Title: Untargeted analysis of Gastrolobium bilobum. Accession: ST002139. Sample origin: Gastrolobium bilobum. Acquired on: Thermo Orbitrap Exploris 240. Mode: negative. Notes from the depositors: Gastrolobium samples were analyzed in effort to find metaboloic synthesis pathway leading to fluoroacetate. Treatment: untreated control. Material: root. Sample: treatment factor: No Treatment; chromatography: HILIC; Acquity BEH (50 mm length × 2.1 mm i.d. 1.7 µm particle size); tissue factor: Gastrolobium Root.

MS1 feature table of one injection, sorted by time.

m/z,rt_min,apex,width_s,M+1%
758.866,1.92,2.6e5,1,-
622.891,1.92,2.3e5,1,-
860.848,1.92,1.3e5,1,-
691.381,1.92,1.1e5,1,55
725.374,1.92,8.7e4,1,85
793.362,1.92,6.4e4,1,-
121.913,1.92,4.6e4,1,-
894.841,1.92,9.4e4,1,-
623.393,1.92,6.5e4,1,-
50.325,1.92,5.4e4,2,-
318.952,1.92,4.9e4,3,-
766.853,1.92,4.9e4,1,-
657.386,1.93,8.0e4,2,-
827.356,1.93,5.3e4,1,-
101.024,1.93,1.8e5,1,-
266.088,1.93,2.3e5,1,15
190.888,1.93,6.5e4,2,-
121.039,1.93,4.7e4,5,-
131.035,1.94,1.3e5,2,-
293.124,1.94,9.6e4,2,-
220.083,1.94,5.6e4,1,-
145.014,1.94,5.5e4,2,-
368.962,1.94,5.1e4,1,-
79.018,1.94,5.1e4,4,-
161.046,1.94,4.1e5,2,-
119.035,1.94,3.1e5,2,-
143.035,1.94,2.1e5,2,-
71.014,1.94,1.7e5,2,-
59.014,1.94,1.5e5,2,-
343.046,1.94,1.1e5,2,-
295.065,1.94,8.4e4,2,-
175.025,1.94,6.6e4,2,-
300.974,1.94,5.7e4,2,-
293.049,1.94,4.6e5,2,-
209.067,1.94,3.2e5,2,-
321.073,1.94,1.2e5,1,-
231.135,1.94,8.5e4,1,-
97.012,1.94,6.5e4,2,-
207.051,1.94,3.2e5,2,-
101.024,1.94,2.2e5,1,-
461.130,1.94,5.1e4,1,-
142.051,1.95,8.4e4,1,-
162.987,1.95,4.8e4,1,-
275.039,1.95,4.3e4,1,-
323.060,1.95,5.9e4,2,-
128.035,1.95,5.9e4,2,-
294.053,1.95,5.3e4,1,-
307.065,1.95,1.1e5,1,-
255.072,1.95,6.8e4,2,-
371.119,1.95,6.5e4,1,-
210.070,1.95,4.8e4,1,-
173.926,1.95,3.5e5,3,-
129.936,1.95,1.5e5,3,-
299.098,1.95,1.4e5,2,-
344.979,1.95,1.4e5,8,-
230.970,1.95,1.3e5,4,-
84.991,1.95,8.5e4,2,-
231.046,1.95,5.8e4,1,-
118.993,1.96,4.5e5,8,-
68.996,1.96,1.9e5,1,-
229.048,1.96,1.6e5,1,-
187.109,1.96,4.4e4,2,-
96.020,1.96,4.3e4,4,-
93.008,1.96,4.9e5,4,-
215.033,1.96,1.1e5,2,-
293.176,1.96,7.4e4,1,-
187.098,1.96,6.2e4,2,-
75.009,1.96,2.6e5,23,-
144.923,1.96,2.3e5,2,-
100.934,1.96,2.2e5,3,-
98.907,1.96,2.0e5,2,-
223.061,1.96,1.7e5,1,-
309.119,1.96,1.1e5,1,-
182.999,1.96,8.2e4,2,-
163.986,1.96,7.5e4,6,-
145.051,1.96,6.0e4,2,-
79.018,1.96,5.8e4,1,-
68.996,1.96,2.3e5,1,-
318.980,1.96,2.1e5,7,-
175.061,1.96,5.8e4,1,-
269.088,1.96,4.5e4,3,-
102.902,1.96,4.4e4,2,-
329.109,1.97,3.6e5,1,14
168.989,1.97,1.3e5,6,-
397.097,1.97,6.9e4,1,-
212.979,1.97,2.2e5,7,-
283.103,1.97,7.3e4,1,-
212.882,1.97,6.8e4,1,-
144.894,1.97,5.3e4,3,-
372.094,1.97,1.5e5,1,-
327.093,1.97,9.9e4,1,-
210.884,1.97,8.5e4,1,-
136.863,1.97,3.7e5,1,-
155.874,1.97,8.8e4,1,-
530.866,1.97,5.8e4,2,-
227.053,1.97,5.7e4,2,-
102.957,1.97,5.4e4,5,-
353.070,1.97,5.2e4,1,-
100.905,1.98,8.2e4,2,-
337.078,1.98,8.0e4,1,-
455.102,1.98,1.1e5,1,-
377.086,1.98,8.1e4,1,-
341.109,1.98,9.6e4,1,-
211.082,1.98,9.2e4,1,-
210.984,1.98,7.7e4,9,-
404.105,1.98,7.3e4,1,-
157.012,1.98,5.7e4,4,-
163.061,1.99,1.6e5,1,-
105.019,1.99,1.5e5,3,-
469.167,1.99,1.0e5,1,-
218.964,1.99,7.0e4,4,-
274.974,1.99,6.0e4,1,-
670.814,1.99,4.8e4,2,-
223.061,1.99,2.4e5,1,14
217.119,1.99,2.1e5,1,-
173.009,1.99,1.3e5,1,-
233.936,1.99,9.2e4,1,-
269.070,1.99,8.5e4,1,-
187.109,1.99,8.5e4,1,-
175.061,1.99,8.2e4,1,-
217.033,1.99,6.9e4,1,-
184.984,1.99,5.1e4,8,-
293.088,1.99,4.7e4,1,-
191.056,1.99,2.2e5,3,-
233.930,1.99,1.5e5,1,-
116.929,1.99,1.3e5,2,-
239.056,1.99,1.0e5,1,-
233.971,1.99,9.4e4,1,-
99.009,1.99,5.0e4,3,-
357.104,1.99,3.5e5,2,18
287.052,1.99,7.5e4,1,-
112.980,1.99,6.2e4,2,-
311.098,2.00,2.4e5,1,12
68.996,2.00,2.1e5,1,-
347.075,2.00,6.8e4,1,-
184.890,2.00,4.4e4,1,-
425.091,2.00,1.4e5,2,-
374.094,2.00,7.6e4,2,-
182.978,2.00,9.4e4,3,-
227.059,2.00,6.5e4,5,-
249.964,2.00,4.5e4,1,-
165.023,2.00,4.4e4,2,-
326.903,2.00,2.5e5,4,-
462.878,2.00,1.1e5,2,-
435.894,2.00,7.0e4,6,-
307.067,2.00,5.8e4,1,-
530.866,2.00,5.3e4,2,-
298.957,2.00,4.5e4,3,-
108.936,2.00,4.4e4,1,-
258.916,2.01,1.9e5,6,-
155.874,2.01,9.6e4,2,-
138.860,2.01,7.6e4,5,-
298.079,2.01,5.4e4,1,-
394.891,2.01,3.0e5,2,9
224.804,2.01,7.9e4,3,-
100.905,2.01,6.9e4,2,-
178.815,2.01,4.2e4,1,-
136.863,2.01,4.5e5,5,-
129.976,2.01,2.3e5,6,-
212.882,2.01,6.3e4,2,-
157.872,2.01,5.9e4,3,-
210.008,2.01,5.4e4,1,-
180.900,2.01,5.2e4,6,-
203.104,2.02,9.6e4,1,-
332.922,2.02,5.1e4,4,-
663.305,2.02,7.0e4,1,-
188.933,2.02,5.1e4,5,-
273.020,2.02,5.0e4,6,-
101.024,2.02,1.3e5,1,-
131.035,2.02,8.5e4,1,-
332.034,2.02,5.4e4,1,-
96.970,2.02,4.7e4,5,-
264.934,2.02,4.4e4,5,-
285.083,2.02,4.3e5,1,11
174.077,2.02,1.9e5,1,-
403.067,2.02,1.6e5,1,-
329.109,2.02,1.2e5,1,-
221.067,2.02,1.0e5,1,-
119.035,2.02,1.0e5,1,-
196.059,2.02,9.1e4,1,-
157.062,2.02,8.3e4,1,-
264.047,2.02,7.5e4,1,-
344.182,2.02,4.7e4,1,-
358.136,2.02,3.2e5,1,-
327.130,2.02,6.7e4,1,-
79.018,2.02,5.1e4,4,-
210.070,2.02,4.6e4,4,-
373.135,2.03,1.9e5,1,-
469.168,2.03,8.4e4,1,-
190.888,2.03,7.4e4,4,-
363.106,2.03,5.9e4,1,-
390.001,2.03,5.4e4,1,-
220.083,2.03,4.9e4,4,-
186.038,2.03,4.5e5,1,-
259.091,2.03,8.4e4,1,-
322.013,2.03,7.9e4,1,-
142.982,2.03,7.1e4,2,-
217.976,2.03,5.9e4,1,-
390.125,2.03,5.2e4,1,-
203.029,2.03,2.7e5,1,-
367.906,2.03,2.1e5,6,24
254.026,2.03,2.0e5,1,-
87.009,2.03,1.7e5,21,-
304.034,2.03,1.4e5,1,-
172.958,2.03,7.0e4,2,-
441.123,2.03,6.8e4,1,-
258.979,2.03,6.0e4,1,-
226.801,2.03,5.6e4,4,-
372.022,2.03,5.4e4,1,-
215.950,2.03,5.0e4,1,-
353.951,2.03,4.7e4,1,-
263.981,2.03,4.6e4,1,-
371.120,2.03,2.0e5,1,19
182.999,2.03,9.1e4,4,-
182.978,2.04,9.4e4,2,-
388.110,2.04,6.7e4,1,-
439.107,2.04,5.6e4,1,-
100.905,2.04,5.2e4,3,-
269.088,2.04,3.6e5,1,-
332.084,2.04,1.2e5,1,-
305.064,2.04,9.8e4,1,-
383.081,2.04,7.4e4,1,-
222.984,2.04,5.0e4,2,-
678.310,2.04,4.9e4,2,-
197.963,2.04,2.6e5,4,-
177.040,2.04,7.7e4,2,-
182.057,2.04,6.0e4,1,-
223.046,2.04,5.2e4,2,-
101.981,2.04,4.7e4,1,-
146.966,2.04,2.8e5,3,-
68.996,2.04,1.7e5,3,-
375.040,2.04,6.5e4,1,-
116.035,2.04,6.1e4,1,-
307.052,2.05,1.6e5,1,-
344.040,2.05,2.0e5,1,-
247.960,2.05,6.2e4,6,-
231.099,2.05,9.5e4,1,-
135.030,2.05,7.8e4,3,-
345.083,2.05,7.7e4,4,-
80.002,2.05,5.0e4,7,-
245.984,2.06,1.4e5,4,-
300.920,2.06,7.8e4,3,-
333.044,2.06,2.3e5,1,-
221.067,2.06,2.0e5,1,-
401.032,2.06,1.4e5,1,-
328.052,2.06,1.3e5,1,-
265.057,2.06,1.2e5,1,-
231.946,2.06,7.0e4,1,-
225.062,2.06,6.7e4,1,-
230.998,2.06,6.6e4,9,-
289.054,2.06,5.0e4,1,-
161.046,2.06,1.9e5,1,-
267.072,2.06,1.1e5,1,-
379.049,2.06,6.3e4,1,-
321.083,2.06,5.5e4,1,-
364.981,2.06,5.3e4,1,-
188.888,2.06,4.9e4,3,-
607.173,2.06,4.2e5,1,18
591.076,2.06,7.0e4,1,-
187.889,2.06,5.7e4,5,-
472.092,2.06,5.2e4,1,-
129.019,2.06,4.7e4,3,-
210.884,2.07,8.0e4,2,-
212.882,2.07,6.3e4,2,-
523.089,2.07,2.6e5,1,-
509.021,2.07,8.5e4,1,-
459.135,2.07,6.5e4,1,-
471.076,2.07,5.5e4,1,-
406.109,2.07,3.2e5,2,19
129.936,2.07,1.3e5,1,-
236.078,2.07,1.0e5,1,-
551.027,2.07,8.1e4,2,-
267.953,2.07,7.0e4,3,-
478.149,2.07,6.9e4,2,-
491.162,2.08,3.4e5,2,-
173.926,2.08,2.7e5,1,-
533.136,2.08,1.3e5,2,-
441.005,2.08,1.2e5,1,-
522.176,2.08,1.1e5,1,-
436.032,2.08,1.1e5,1,-
415.109,2.08,1.1e5,2,-
535.188,2.08,9.6e4,2,-
189.940,2.08,7.7e4,3,-
417.125,2.08,7.7e4,1,-
203.074,2.08,5.2e4,2,-
223.061,2.08,4.2e5,1,-
233.936,2.08,4.0e5,2,-
507.157,2.08,3.2e5,2,23
239.056,2.08,3.2e5,1,-
231.916,2.08,1.7e5,2,-
439.007,2.08,1.5e5,1,-
157.931,2.08,1.1e5,2,-
533.172,2.08,9.4e4,2,-
357.861,2.08,9.2e4,1,-
487.108,2.08,8.0e4,1,-
142.944,2.08,6.7e4,1,-
193.035,2.08,5.2e4,7,-
551.183,2.08,4.0e5,2,19
477.147,2.08,3.0e5,1,-
50.567,2.08,2.7e5,2,-
349.867,2.08,2.7e5,1,-
188.942,2.08,2.5e5,2,-
482.037,2.08,2.4e5,2,27
550.024,2.08,2.2e5,2,-
400.092,2.08,2.2e5,2,-
447.136,2.08,2.1e5,2,-
441.034,2.08,2.0e5,2,-
175.061,2.08,1.4e5,1,-
186.934,2.08,1.3e5,2,-
249.942,2.08,1.2e5,2,-
96.780,2.08,1.1e5,1,-
655.307,2.08,1.1e5,2,-
227.060,2.08,1.1e5,2,-
231.919,2.08,1.1e5,2,-
234.935,2.08,5.7e4,1,-
596.030,2.08,5.5e4,2,-
521.173,2.08,3.6e5,2,-
431.141,2.08,2.1e5,2,-
642.036,2.08,1.6e5,2,32
401.130,2.08,1.6e5,1,-
185.947,2.08,1.4e5,2,-
100.905,2.08,7.1e4,1,-
108.936,2.08,5.5e4,1,-
678.310,2.09,2.5e5,1,52
227.054,2.09,1.2e5,1,-
429.125,2.09,8.4e4,1,-
175.942,2.09,8.1e4,2,-
349.829,2.09,6.7e4,2,-
203.937,2.09,1.3e5,2,-
138.860,2.09,9.7e4,1,-
719.203,2.09,6.7e4,1,-
439.086,2.09,6.2e4,2,-
161.046,2.09,1.6e5,1,-
459.045,2.09,7.6e4,2,-
347.833,2.09,7.4e4,2,-
379.082,2.09,4.4e5,3,18
221.067,2.09,1.9e5,1,-
267.072,2.09,1.7e5,1,-
418.120,2.09,8.7e4,1,-
531.120,2.09,8.2e4,1,-
289.054,2.09,4.6e4,1,-
333.044,2.10,1.2e5,1,-
101.024,2.10,1.1e5,2,-
321.083,2.10,1.0e5,1,-
59.014,2.10,6.4e4,3,-
189.088,2.10,5.7e4,1,-
192.841,2.10,4.3e4,1,-
623.204,2.10,6.4e4,1,-
80.002,2.10,4.5e4,2,-
376.110,2.10,2.5e5,1,-
359.120,2.10,2.4e5,1,-
313.114,2.10,1.2e5,1,-
363.973,2.10,4.3e4,2,-
349.075,2.10,2.3e5,1,-
427.107,2.10,1.8e5,1,-
349.090,2.10,1.0e5,1,-
183.000,2.10,8.9e4,3,-
190.888,2.10,6.9e4,9,-
417.063,2.10,6.3e4,1,-
248.960,2.11,1.8e5,2,-
367.906,2.11,1.2e5,3,-
258.916,2.11,1.1e5,2,-
242.052,2.11,7.9e4,1,-
224.804,2.11,6.4e4,3,-
188.933,2.11,5.7e4,1,-
335.062,2.11,5.0e4,1,-
225.062,2.11,4.0e5,1,-
293.049,2.11,7.4e4,1,-
308.099,2.11,5.1e5,1,-
145.062,2.11,4.7e5,1,-
213.049,2.11,2.9e5,1,-
215.033,2.11,1.2e5,1,-
203.104,2.11,1.2e5,1,-
487.178,2.11,9.2e4,1,-
230.039,2.11,8.7e4,1,-
346.056,2.11,7.3e4,2,-
319.008,2.11,7.0e4,4,-
394.891,2.11,6.8e4,1,-
349.024,2.11,6.3e4,1,-
229.009,2.11,5.4e4,2,-
146.966,2.11,2.4e5,2,-
180.973,2.11,9.7e4,2,-
182.977,2.11,8.9e4,2,-
316.948,2.11,8.2e4,2,-
129.976,2.11,8.1e4,2,-
163.061,2.11,6.6e4,4,-
331.995,2.11,6.0e4,1,-
222.984,2.11,4.7e4,1,-
197.963,2.12,1.4e5,2,-
207.051,2.12,1.4e5,3,-
313.031,2.12,8.0e4,1,-
326.903,2.12,7.4e4,2,-
418.120,2.12,6.9e4,1,-
105.019,2.12,5.4e4,6,-
345.083,2.12,8.6e4,1,-
269.088,2.12,7.8e4,1,-
121.039,2.12,4.9e4,1,-
88.004,2.12,4.3e4,3,-
446.151,2.12,2.6e5,1,-
203.960,2.12,7.8e4,1,-
